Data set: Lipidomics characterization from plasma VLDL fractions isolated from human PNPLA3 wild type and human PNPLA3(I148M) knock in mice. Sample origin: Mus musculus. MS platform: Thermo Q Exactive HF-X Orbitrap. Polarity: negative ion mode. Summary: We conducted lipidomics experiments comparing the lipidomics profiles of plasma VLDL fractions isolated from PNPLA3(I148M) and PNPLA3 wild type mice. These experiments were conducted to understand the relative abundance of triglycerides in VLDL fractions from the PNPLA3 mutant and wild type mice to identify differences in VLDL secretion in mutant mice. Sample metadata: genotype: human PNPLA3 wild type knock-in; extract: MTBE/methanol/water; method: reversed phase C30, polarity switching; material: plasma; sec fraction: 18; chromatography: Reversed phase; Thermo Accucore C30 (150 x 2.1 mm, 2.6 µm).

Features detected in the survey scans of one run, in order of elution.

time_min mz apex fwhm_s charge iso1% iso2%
24.78 506.8725 8.0e4 29 - - -
24.78 586.9033 7.8e4 12 - - -
24.80 385.9391 1.1e5 28 - - -
24.80 542.8549 9.4e4 10 - - -
24.80 323.0361 9.2e4 7 - - -
24.81 472.9362 1.2e5 47 - - -
24.81 243.0604 1.0e5 17 - - -
24.81 333.9384 8.5e4 5 - - -
24.83 807.7808 1.4e5 49 1 62 -
24.83 863.8434 1.2e5 56 - - -
24.83 384.0836 9.1e4 15 - - -
24.83 286.1161 8.3e4 8 - - -
24.84 838.9480 1.6e5 11 - - -
24.84 736.5850 9.3e4 9 - - -
24.84 342.0534 7.5e4 13 - - -
24.86 262.0752 1.9e5 27 - - -
24.86 454.4355 9.7e4 10 - - -
24.86 301.5263 9.1e4 30 - - -
24.86 308.9163 7.9e4 17 - - -
24.87 456.8980 9.4e4 37 - - -
24.88 293.1030 1.0e5 16 - - -
24.88 201.1129 7.4e4 8 - - -
24.88 567.5373 7.4e4 10 - - -
24.88 588.8364 5.8e4 7 - - -
24.90 525.4711 1.0e5 10 - - -
24.90 249.2139 1.0e5 10 - - -
24.90 269.1401 1.0e5 38 - - -
24.91 250.9807 1.5e5 6 - - -
24.91 225.8971 9.0e4 5 - - -
24.91 852.9646 7.2e4 12 - - -
24.91 522.9117 7.1e4 7 - - -
24.93 724.6901 1.5e5 31 - - -
24.93 793.6298 1.3e5 33 - - -
24.93 313.0467 1.3e5 33 - - -
24.93 428.1015 1.1e5 64 - - -
24.93 273.1206 1.0e5 10 - - -
24.93 539.5056 1.0e5 35 - - -
24.93 595.5683 9.1e4 16 - - -
24.93 356.9812 5.9e4 8 - - -
24.94 249.1497 1.3e5 24 - - -
24.94 440.4194 1.1e5 31 - - -
24.94 836.8142 8.5e4 7 - - -
24.94 257.1255 8.3e4 10 - - -
24.94 399.1501 7.5e4 14 - - -
24.96 224.9412 2.0e5 33 - - -
24.96 294.1795 1.2e5 30 - - -
24.96 384.0839 1.0e5 12 - - -
24.96 466.9445 8.8e4 5 - - -
24.96 301.0764 7.3e4 6 - - -
24.97 244.1067 1.0e5 40 - - -
24.97 714.6230 7.6e4 6 - - -
25.00 486.9522 7.3e4 8 - - -
25.00 727.6490 6.9e4 5 - - -
25.00 227.1151 6.5e4 6 - - -
25.02 264.9344 1.1e5 16 - - -
25.02 719.5876 9.9e4 10 - - -
25.02 371.1686 9.9e4 9 - - -
25.02 544.9671 8.9e4 22 - - -
25.02 213.0991 8.9e4 11 - - -
25.02 365.1350 7.8e4 13 - - -
25.03 551.5415 1.4e5 32 - - -
25.03 317.0825 1.1e5 34 - - -
25.03 229.1086 7.1e4 11 - - -
25.04 597.5458 1.8e5 26 - - -
25.04 467.9481 1.1e5 29 - - -
25.04 492.8563 1.0e5 19 - - -
25.06 570.8899 1.2e5 29 - - -
25.06 542.8543 9.1e4 6 - - -
25.06 482.4664 8.9e4 23 - - -
25.06 510.4976 8.8e4 7 - - -
25.06 390.8709 8.5e4 8 - - -
25.07 250.9644 1.4e5 31 - - -
25.07 510.8821 1.3e5 20 - - -
25.07 891.8747 1.0e5 17 - - -
25.09 248.8292 1.1e5 22 - - -
25.09 713.6210 1.1e5 14 - - -
25.09 249.0232 1.0e5 13 - - -
25.09 292.0902 9.6e4 12 - - -
25.09 258.1213 9.4e4 10 - - -
25.09 221.1542 8.7e4 23 - - -
25.10 838.9486 1.3e5 16 - - -
25.10 556.8715 8.6e4 10 - - -
25.10 593.5890 8.3e4 10 - - -
25.10 303.1318 8.2e4 16 - - -
25.13 248.7304 1.3e5 37 - - -
25.13 286.1161 1.1e5 19 - - -
25.13 247.7947 9.6e4 13 - - -
25.13 454.4357 8.7e4 11 - - -
25.15 399.9602 8.5e4 21 - - -
25.16 247.0940 9.8e4 10 - - -
25.16 243.0603 9.2e4 19 - - -
25.16 342.0537 9.2e4 7 - - -
25.16 572.8889 8.8e4 7 - - -
25.16 840.9462 8.8e4 6 - - -
25.16 727.6009 8.0e4 10 - - -
25.16 496.4834 7.9e4 5 - - -
25.16 446.9064 7.4e4 7 - - -
25.18 224.9421 1.9e5 30 - - -
25.18 852.9637 1.4e5 7 - - -
25.18 467.9482 1.0e5 13 - - -
25.18 315.1036 9.2e4 5 - - -
25.18 466.9452 8.4e4 6 - - -
25.18 710.6500 7.2e4 9 - - -
25.18 231.0484 7.0e4 13 - - -
25.19 506.8721 5.6e4 6 - - -
25.21 702.5886 1.3e5 42 - - -
25.21 625.5773 1.1e5 5 - - -
25.21 494.9715 7.8e4 10 - - -
25.21 525.4707 7.5e4 9 - - -
25.21 327.0928 7.5e4 19 - - -
25.21 482.4668 7.1e4 8 - - -
25.22 225.8970 9.8e4 16 - - -
25.22 567.5361 7.9e4 5 - - -
25.23 780.7519 8.8e4 6 - - -
25.23 229.1083 8.1e4 11 - - -
25.23 514.9222 7.1e4 6 - - -
25.25 455.1514 1.7e5 20 - - -
25.25 230.0414 1.3e5 73 - - -
25.25 557.5035 9.2e4 5 - - -
25.26 314.1088 1.1e5 15 - - -
25.26 246.1212 9.3e4 13 - - -
25.29 278.1110 1.6e5 40 - - -
25.29 273.1206 1.0e5 24 - - -
25.29 756.9456 7.6e4 8 - - -
25.31 275.1367 1.1e5 5 - - -
25.31 229.1307 8.3e4 13 - - -
25.31 355.1376 7.4e4 6 - - -
25.31 334.9974 6.3e4 7 - - -
25.32 253.0889 1.3e5 21 - - -
25.32 213.0990 1.0e5 14 - - -
25.32 245.1254 8.1e4 6 - - -
25.32 343.1362 6.2e4 9 - - -
25.34 258.1212 2.0e5 9 - - -
25.34 397.1458 2.0e5 7 - - -
25.34 724.8740 1.9e5 6 - - -
25.34 315.1426 1.8e5 11 - - -
25.34 356.1194 1.6e5 11 - - -
25.34 792.8613 1.4e5 5 - - -
25.34 311.0977 1.4e5 7 - - -
25.34 257.1255 1.4e5 8 - - -
25.34 266.9103 1.4e5 10 - - -
25.34 860.8484 1.0e5 4 - - -
25.34 219.1095 9.8e4 6 - - -
25.34 361.1485 9.3e4 12 - - -
25.34 313.1136 9.2e4 4 - - -
25.34 297.1687 8.7e4 7 - - -
25.34 288.1312 8.5e4 5 - - -
25.34 243.1027 6.9e4 15 - - -
25.34 370.1350 5.3e4 5 - - -
25.35 400.9097 1.9e5 4 - - -
25.35 287.1475 1.7e5 5 - - -
25.35 301.1634 1.6e5 4 - - -
25.35 333.1533 1.6e5 10 - - -
25.35 411.1614 1.6e5 11 - - -
25.35 229.9159 1.6e5 11 - - -
25.35 345.1533 1.4e5 6 - - -
25.35 373.1847 1.4e5 5 - - -
25.35 498.9162 1.4e5 6 - - -
25.35 381.1509 1.3e5 11 - - -
25.35 468.8971 1.2e5 7 - - -
25.35 536.8847 1.2e5 7 - - -
25.35 285.9674 1.2e5 4 - - -
25.35 469.1666 1.1e5 6 - - -
25.35 401.1413 1.0e5 11 - - -
25.35 368.1690 1.0e5 6 - - -
25.35 402.8852 9.9e4 5 - - -
25.35 276.1313 9.5e4 6 - - -
25.35 361.1848 8.8e4 6 - - -
25.35 311.1477 8.4e4 6 - - -
25.35 208.0725 8.4e4 39 - - -
25.35 349.1405 7.6e4 6 - - -
25.35 413.1909 7.3e4 8 - - -
25.35 216.1120 6.7e4 4 - - -
25.35 575.8637 5.7e4 4 - - -
25.37 264.9345 2.0e5 6 - - -
25.37 341.1582 2.0e5 8 - - -
25.37 272.1370 2.0e5 6 - - -
25.37 260.9163 1.9e5 8 - - -
25.37 446.9063 1.9e5 10 - - -
25.37 327.1427 1.6e5 7 - - -
25.37 325.1636 1.6e5 5 - - -
25.37 427.2062 1.6e5 4 - - -
25.37 344.1191 1.6e5 9 - - -
25.37 385.1845 1.6e5 7 - - -
25.37 425.1407 1.5e5 5 - - -
25.37 439.1562 1.4e5 7 - - -
25.37 347.1689 1.4e5 8 - - -
25.37 514.8934 1.3e5 8 - - -
25.37 441.1720 1.3e5 6 - - -
25.37 339.1791 1.3e5 4 - - -
25.37 386.1798 1.3e5 6 - - -
25.37 379.1505 1.3e5 7 - - -
25.37 582.8807 1.2e5 4 - - -
25.37 304.1267 1.2e5 32 - - -
25.37 443.2014 1.2e5 6 - - -
25.37 369.1531 1.1e5 8 - - -
25.37 566.9035 1.1e5 7 - - -
25.37 323.1476 1.1e5 4 - - -
25.37 487.2276 1.0e5 4 - - -
25.37 334.8978 1.0e5 5 - - -
25.37 430.9915 9.9e4 6 - - -
25.37 270.1210 9.3e4 6 - - -
25.37 485.2121 9.0e4 6 - - -
25.37 349.8752 8.1e4 5 - - -
25.37 471.2325 7.2e4 5 - - -
25.37 399.1623 7.1e4 6 - - -
25.37 393.8942 7.0e4 7 - - -
25.37 414.1748 5.9e4 6 - - -
25.38 439.8891 2.1e5 8 - - -
25.38 295.0159 1.9e5 7 - - -
25.38 259.1050 1.7e5 5 - - -
25.38 507.8765 1.7e5 6 - - -
25.38 457.2173 1.6e5 9 - - -
25.38 318.1422 1.6e5 6 - - -
25.38 218.0781 1.6e5 7 - - -
25.38 396.8913 1.3e5 6 - - -
25.38 441.1357 1.3e5 10 - - -
25.38 387.1640 1.2e5 9 - - -
25.38 355.1742 1.2e5 6 - - -
25.38 435.8943 1.2e5 10 - - -
25.38 416.1906 1.2e5 4 - - -
25.38 363.0039 1.2e5 6 - - -
25.38 383.1689 1.2e5 6 - - -
25.38 439.2064 1.1e5 9 - - -
25.38 373.1478 1.1e5 7 - - -
25.38 261.9140 1.1e5 7 - - -
25.38 384.1641 1.1e5 6 - - -
25.38 345.1030 1.0e5 7 - - -
25.38 400.1953 1.0e5 5 - - -
25.38 336.9419 8.5e4 6 - - -
25.38 413.1408 8.2e4 10 - - -
25.38 370.1849 8.2e4 5 - - -
25.38 327.1792 7.6e4 6 - - -
25.38 213.0491 6.9e4 7 - - -
25.38 235.0848 6.3e4 17 - - -
25.38 425.1914 6.1e4 6 - - -
25.39 475.8089 2.0e5 6 - - -
25.39 259.9362 1.8e5 16 - - -
25.39 273.0846 1.5e5 7 - - -
25.39 276.9735 1.4e5 4 - - -
25.39 202.9179 1.3e5 15 - - -
25.39 412.8524 1.1e5 8 - - -
25.39 429.1726 1.1e5 9 - - -
25.39 441.2221 1.1e5 6 - - -
25.39 401.1794 1.0e5 8 - - -
25.39 398.1793 1.0e5 4 - - -
25.39 455.2018 9.3e4 6 - - -
25.39 236.1139 9.2e4 3 - - -
25.39 315.1788 8.7e4 6 - - -
25.39 356.9244 7.9e4 11 - - -
25.39 268.9075 7.0e4 6 - - -
25.39 249.2143 6.8e4 8 - - -
25.41 288.9367 1.9e5 6 - - -
25.41 247.9833 1.7e5 6 - - -
25.41 229.9373 1.6e5 5 - - -
25.41 205.8393 1.1e5 8 - - -
25.41 420.8413 1.1e5 5 - - -
25.41 262.9121 1.1e5 8 - - -
25.41 257.9190 1.1e5 6 - - -
25.41 343.9950 8.5e4 5 - - -
25.41 207.8366 7.5e4 13 - - -
25.41 249.1178 6.3e4 20 - - -
25.41 301.5242 6.3e4 8 - - -
25.41 216.0624 5.4e4 7 - - -
25.42 272.9595 1.8e5 5 - - -
25.42 219.8784 1.2e5 8 - - -
25.42 245.0890 1.1e5 6 - - -
25.42 220.8774 1.0e5 14 - - -
25.42 216.8794 8.0e4 13 - - -
25.44 288.1402 8.8e4 11 - - -
25.47 301.8890 8.3e4 17 - - -
25.48 212.9106 2.0e5 12 - - -
25.48 303.8870 9.7e4 17 - - -
25.48 250.1599 5.1e4 18 - - -
25.50 243.0604 5.2e4 11 - - -
25.53 248.9973 1.3e5 15 - - -
25.54 281.0837 1.2e5 32 - - -
25.54 224.9407 1.1e5 11 - - -
25.56 496.7909 1.6e5 5 - - -
25.56 285.9090 1.4e5 19 - - -
25.56 239.9029 8.7e4 18 - - -
25.59 222.8782 2.0e5 4 - - -
25.59 465.7872 2.0e5 7 - - -
25.59 241.9464 1.7e5 13 - - -
25.59 209.9265 1.5e5 7 - - -
25.59 237.9305 1.3e5 14 - - -
25.59 210.8839 1.2e5 9 - - -
25.59 365.8843 1.0e5 6 - - -
25.59 224.8799 7.9e4 11 - - -
25.59 275.8795 7.1e4 8 - - -
25.71 372.9017 1.9e5 24 - - -
25.71 233.1255 1.4e5 24 - - -
25.72 570.8474 6.3e4 18 - - -
25.75 203.0599 1.1e5 33 - - -
25.78 502.8600 9.4e4 20 - - -
25.78 226.9177 5.2e4 26 - - -
25.80 248.9414 1.3e5 11 - - -
25.80 434.8722 8.7e4 19 - - -
25.84 440.8895 1.2e5 24 - - -
25.84 508.8765 7.3e4 25 - - -
25.89 249.0019 8.2e4 9 - - -
25.90 249.0067 9.4e4 26 - - -
25.90 224.9423 6.5e4 6 - - -
25.96 249.0487 2.0e5 7 - - -
25.96 319.8898 1.1e5 13 - - -
25.98 248.9972 9.2e4 13 - - -
26.02 248.9405 1.0e5 22 - - -
26.04 273.0341 5.1e4 4 - - -
26.07 349.8741 6.1e4 7 - - -
26.08 299.9192 1.9e5 6 - - -
26.08 257.9393 1.9e5 8 - - -
26.08 236.9297 1.5e5 6 - - -
26.08 303.9135 1.4e5 8 - - -
26.08 229.9372 9.9e4 8 - - -
26.08 257.9190 8.0e4 18 - - -
26.11 248.9445 9.6e4 14 - - -
26.17 248.8499 2.0e5 5 - - -
26.17 285.9089 1.8e5 4 - - -
26.17 256.8812 1.3e5 4 - - -
26.17 246.8528 1.2e5 4 - - -
26.17 258.8781 1.0e5 5 - - -
26.17 275.8795 9.3e4 7 - - -
26.17 224.9388 7.2e4 41 - - -
26.17 220.8775 5.9e4 12 - - -
26.20 249.0020 8.4e4 18 - - -
26.23 248.9046 1.6e5 10 - - -
26.28 202.9179 1.7e5 52 - - -
26.31 248.9973 6.5e4 9 - - -
26.33 248.8982 1.9e5 8 - - -
26.33 248.9451 7.7e4 5 - - -
26.36 248.9493 5.5e4 4 - - -
26.37 248.9047 1.4e5 5 - - -
26.42 249.0023 7.1e4 18 - - -
26.45 266.9103 5.5e4 37 - - -
26.48 207.9758 4.9e4 44 - - -
26.52 248.9406 8.5e4 10 - - -
26.53 390.8724 7.3e4 8 - - -
26.64 249.0497 1.4e5 7 - - -
26.80 249.0062 7.8e4 7 - - -
26.86 365.8844 2.2e5 6 - - -
26.86 239.9030 2.1e5 4 - - -
26.86 311.1691 2.0e5 4 - - -
26.86 250.8474 2.0e5 6 - - -
26.86 325.1848 1.9e5 6 - - -
26.86 275.8795 1.8e5 6 - - -
26.86 256.8810 1.7e5 5 - - -
26.86 214.8793 1.7e5 4 - - -
26.86 745.6126 1.7e5 6 - - -
26.86 248.9408 1.5e5 4 - - -
26.86 265.1477 1.4e5 3 - - -
26.86 258.8780 1.4e5 4 - - -
26.86 322.8873 1.3e5 5 - - -
26.86 261.1205 1.3e5 4 - - -
26.86 324.8691 1.2e5 5 - - -
26.86 226.9657 1.2e5 4 - - -
26.86 326.8660 1.1e5 11 - - -
26.86 272.0506 1.0e5 4 - - -
26.86 297.1534 1.0e5 3 - - -
26.86 328.9041 9.1e4 6 - - -
26.86 212.8952 8.7e4 5 - - -
26.86 249.0018 7.6e4 12 - - -
26.86 294.9537 5.8e4 8 - - -
26.86 268.9074 5.6e4 23 - - -
26.86 334.8979 5.6e4 10 - - -
26.86 261.9140 5.4e4 41 - - -
26.86 218.0779 5.1e4 6 - - -
26.86 245.9891 4.9e4 69 - - -
26.87 248.8987 2.1e5 7 - - -
27.07 249.0059 8.5e4 9 - - -
27.26 248.9039 2.2e5 7 - - -
27.31 248.8981 2.0e5 5 - - -
27.31 352.8544 7.8e4 8 - - -
27.32 396.8915 5.2e4 26 - - -
27.35 303.9141 5.3e4 15 - - -
27.37 248.9972 7.3e4 57 - - -
27.37 215.8683 5.1e4 13 - - -
27.40 249.0059 1.0e5 11 - - -
27.54 224.9410 6.9e4 33 - - -
27.55 248.9446 9.5e4 11 - - -
27.61 249.0419 2.0e5 11 - - -
27.61 232.9318 5.4e4 7 - - -
27.66 249.0493 2.2e5 6 - - -
27.69 248.9405 1.1e5 16 - - -
27.70 249.0024 1.2e5 16 - - -
27.70 481.9238 5.2e4 30 - - -
27.72 229.0078 7.1e4 62 - - -
27.76 275.8798 5.0e4 7 - - -
27.79 390.8216 5.3e4 56 - - -
27.84 372.9016 5.6e4 12 - - -
27.88 250.9811 2.0e5 4 - - -
27.88 285.9089 2.0e5 6 - - -
27.88 248.8501 1.9e5 4 - - -
27.88 247.9833 1.9e5 7 - - -
27.88 246.8527 1.7e5 6 - - -
27.88 273.0342 1.6e5 7 - - -
27.88 227.9063 1.6e5 58 - - -
27.88 214.8792 1.5e5 4 - - -
27.88 371.9013 1.4e5 6 - - -
27.88 260.9163 1.3e5 4 - - -
27.88 239.9027 1.2e5 6 - - -
